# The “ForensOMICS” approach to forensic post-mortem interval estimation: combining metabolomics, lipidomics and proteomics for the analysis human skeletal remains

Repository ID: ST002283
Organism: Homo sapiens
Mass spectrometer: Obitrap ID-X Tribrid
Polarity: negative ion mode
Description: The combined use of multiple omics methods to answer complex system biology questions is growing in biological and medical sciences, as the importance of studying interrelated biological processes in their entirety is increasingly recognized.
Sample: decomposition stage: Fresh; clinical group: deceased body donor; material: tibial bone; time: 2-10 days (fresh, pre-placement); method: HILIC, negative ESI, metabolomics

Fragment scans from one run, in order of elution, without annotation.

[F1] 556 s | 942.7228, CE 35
(105.8682 562) | (134.8530 687) | (142.9243 630) | (150.9859 736) | (193.8847 675) | (215.9270 751) | (255.2312 959) | (304.1674 842) | (418.3110 999) | (903.6038 951)

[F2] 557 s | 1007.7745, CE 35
(112.9850 104) | (127.8636 77) | (233.9058 91) | (239.0019 81) | (245.7690 101) | (255.2305 90) | (260.8196 82) | (266.2329 80) | (281.2471 999) | (283.2620 95) | (354.8592 96) | (461.1169 129) | (540.6661 97) | (943.7909 131)

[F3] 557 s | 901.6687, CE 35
(106.9643 305) | (112.9849 999) | (119.0563 356) | (165.7994 539) | (203.7966 444) | (214.9355 524) | (288.1947 495) | (529.5988 566) | (649.6591 559)

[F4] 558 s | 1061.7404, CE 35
(103.1260 173) | (112.9848 999) | (120.9383 246) | (150.0320 278) | (187.9977 270) | (232.8928 330) | (296.1526 250) | (526.6207 300) | (578.0000 338) | (698.8976 341) | (882.5736 331) | (1003.0592 343) | (1015.8148 597)

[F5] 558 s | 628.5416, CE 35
(91.0389 493) | (421.4967 588) | (454.2182 587) | (553.0668 558) | (628.5414 999)

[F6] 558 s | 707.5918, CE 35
(87.0445 207) | (88.9689 229) | (92.1048 221) | (94.0361 241) | (112.9858 999) | (182.9447 240) | (184.2368 241) | (269.9596 264) | (365.8221 262) | (397.7049 217) | (481.1509 209)

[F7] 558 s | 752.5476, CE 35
(100.9328 612) | (100.9362 140) | (115.9199 327) | (120.9682 98) | (149.0746 98) | (158.9745 999) | (670.7700 155) | (706.4979 585)

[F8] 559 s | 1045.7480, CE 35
(107.8893 394) | (110.1440 360) | (112.9849 959) | (148.1562 493) | (198.9625 510) | (281.2463 999) | (323.9751 699) | (371.8797 626) | (374.7286 584) | (417.2069 563) | (782.7690 683)

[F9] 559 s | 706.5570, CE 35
(100.8499 90) | (112.9856 999) | (119.0699 110) | (243.2802 107) | (244.1579 103) | (263.8008 106)

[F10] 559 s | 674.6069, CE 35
(82.9753 859) | (104.0500 999) | (107.0330 813) | (172.7888 799) | (199.1784 786) | (257.0633 876) | (417.0840 924)

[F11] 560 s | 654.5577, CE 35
(83.0343 204) | (90.5675 217) | (147.2714 249) | (147.2809 244) | (147.2904 373) | (147.2986 434) | (147.3086 999) | (147.3192 682) | (147.3284 288) | (173.4016 910) | (173.4108 744) | (177.4702 247) | (316.0638 219) | (540.5707 214)

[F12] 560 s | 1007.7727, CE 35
(106.1452 79) | (126.9799 76) | (161.9971 102) | (195.0673 105) | (251.7699 114) | (255.2319 154) | (281.2470 999) | (321.6507 118) | (329.7647 104) | (344.6766 118) | (366.4387 111) | (663.9825 110) | (764.8275 117) | (815.6393 197)
